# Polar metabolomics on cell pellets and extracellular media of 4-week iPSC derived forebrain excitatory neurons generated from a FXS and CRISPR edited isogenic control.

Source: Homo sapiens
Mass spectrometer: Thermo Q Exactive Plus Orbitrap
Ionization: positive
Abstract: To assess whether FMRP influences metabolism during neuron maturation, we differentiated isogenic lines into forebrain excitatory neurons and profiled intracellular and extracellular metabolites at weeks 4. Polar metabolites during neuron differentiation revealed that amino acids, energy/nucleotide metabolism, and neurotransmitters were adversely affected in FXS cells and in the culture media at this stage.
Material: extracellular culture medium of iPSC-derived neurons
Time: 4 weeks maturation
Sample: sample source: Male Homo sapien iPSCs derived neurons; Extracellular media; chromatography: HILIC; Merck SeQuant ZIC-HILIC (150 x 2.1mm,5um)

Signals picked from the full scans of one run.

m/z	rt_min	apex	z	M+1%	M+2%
117.786	2.15	2.4e5	-	-	-
963.266	2.15	2.3e5	-	-	-
109.051	2.15	1.9e5	-	-	-
223.154	2.15	1.7e5	-	-	-
977.233	2.15	1.2e5	-	-	-
149.000	2.15	1.2e5	-	-	-
284.207	2.18	3.1e5	-	-	-
403.176	2.18	2.6e5	-	-	-
470.079	2.23	3.7e5	-	-	-
681.231	2.23	3.0e5	-	-	-
703.213	2.23	1.8e5	-	-	-
456.129	2.25	2.5e5	-	-	-
416.285	2.25	2.3e5	-	-	-
248.128	2.25	1.9e5	-	-	-
386.275	2.25	1.6e5	-	-	-
213.160	2.25	1.1e5	-	-	-
115.076	2.25	8.4e4	-	-	-
214.144	2.27	4.3e5	-	-	-
372.259	2.27	2.2e5	-	-	-
123.081	2.27	2.0e5	-	-	-
211.181	2.27	1.3e5	-	-	-
692.254	2.27	1.1e5	-	-	-
119.086	2.27	1.0e5	-	-	-
172.170	2.27	8.4e4	-	-	-
95.086	2.27	7.8e4	-	-	-
686.201	2.27	7.5e4	-	-	-
537.166	2.27	6.1e4	-	-	-
983.243	2.30	3.5e5	1	38	-
383.218	2.30	8.8e4	-	-	-
105.111	2.30	7.6e4	-	-	-
702.213	2.30	7.2e4	-	-	-
402.270	2.30	7.0e4	-	-	-
101.035	2.30	6.2e4	-	-	-
107.086	2.30	6.2e4	-	-	-
150.091	2.30	6.2e4	-	-	-
83.050	2.30	5.0e4	-	-	-
167.090	2.30	4.3e4	-	-	-
538.163	2.30	4.2e4	-	-	-
360.201	2.32	2.7e5	-	-	-
514.108	2.32	2.7e5	1	18	-
458.144	2.32	1.5e5	-	-	-
230.248	2.32	1.5e5	-	-	-
713.233	2.32	1.1e5	-	-	-
328.233	2.32	8.6e4	-	-	-
272.258	2.32	5.3e4	-	-	-
121.084	2.32	4.0e4	-	-	-
236.128	2.34	3.1e5	-	-	-
476.307	2.34	1.2e5	-	-	-
520.333	2.34	7.7e4	-	-	-
209.138	2.37	1.8e5	-	-	-
442.112	2.37	1.5e5	-	-	-
193.144	2.37	1.4e5	-	-	-
432.280	2.37	1.4e5	-	-	-
358.243	2.37	1.4e5	-	-	-
289.248	2.37	8.6e4	-	-	-
550.629	2.37	7.1e4	-	-	-
198.185	2.37	7.0e4	-	-	-
182.058	2.37	6.4e4	-	-	-
117.091	2.37	5.3e4	-	-	-
287.139	2.37	4.7e4	-	-	-
112.040	2.37	4.0e4	-	-	-
123.117	2.37	4.0e4	-	-	-
244.191	2.39	4.6e5	-	-	-
165.031	2.39	2.6e5	-	-	-
388.254	2.39	1.8e5	-	-	-
244.060	2.39	1.7e5	-	-	-
202.144	2.39	1.6e5	-	-	-
228.086	2.39	1.5e5	-	-	-
163.075	2.39	1.4e5	-	-	-
314.217	2.39	1.3e5	-	-	-
297.191	2.39	9.7e4	-	-	-
222.099	2.39	9.6e4	-	-	-
206.058	2.39	8.6e4	-	-	-
163.112	2.39	7.2e4	-	-	-
284.961	2.39	6.7e4	-	-	-
265.112	2.39	5.9e4	-	-	-
96.056	2.39	5.9e4	-	-	-
182.118	2.39	5.3e4	-	-	-
254.175	2.39	4.0e4	-	-	-
488.153	2.39	3.8e4	-	-	-
200.128	2.42	4.1e5	-	-	-
462.212	2.42	2.9e5	1	30	-
343.296	2.42	1.9e5	1	21	-
347.104	2.42	1.7e5	-	-	-
240.123	2.42	1.2e5	-	-	-
439.136	2.42	8.2e4	-	-	-
165.113	2.42	7.6e4	-	-	-
187.144	2.42	7.1e4	-	-	-
165.102	2.42	5.5e4	-	-	-
208.170	2.42	5.5e4	-	-	-
81.070	2.42	4.7e4	-	-	-
133.064	2.42	3.9e4	-	-	-
344.228	2.44	2.5e5	-	-	-
417.154	2.44	2.5e5	-	-	-
434.181	2.44	1.7e5	-	-	-
287.233	2.44	1.1e5	-	-	-
891.220	2.44	1.0e5	-	-	-
354.205	2.44	1.0e5	-	-	-
239.106	2.44	9.8e4	-	-	-
869.237	2.44	6.0e4	-	-	-
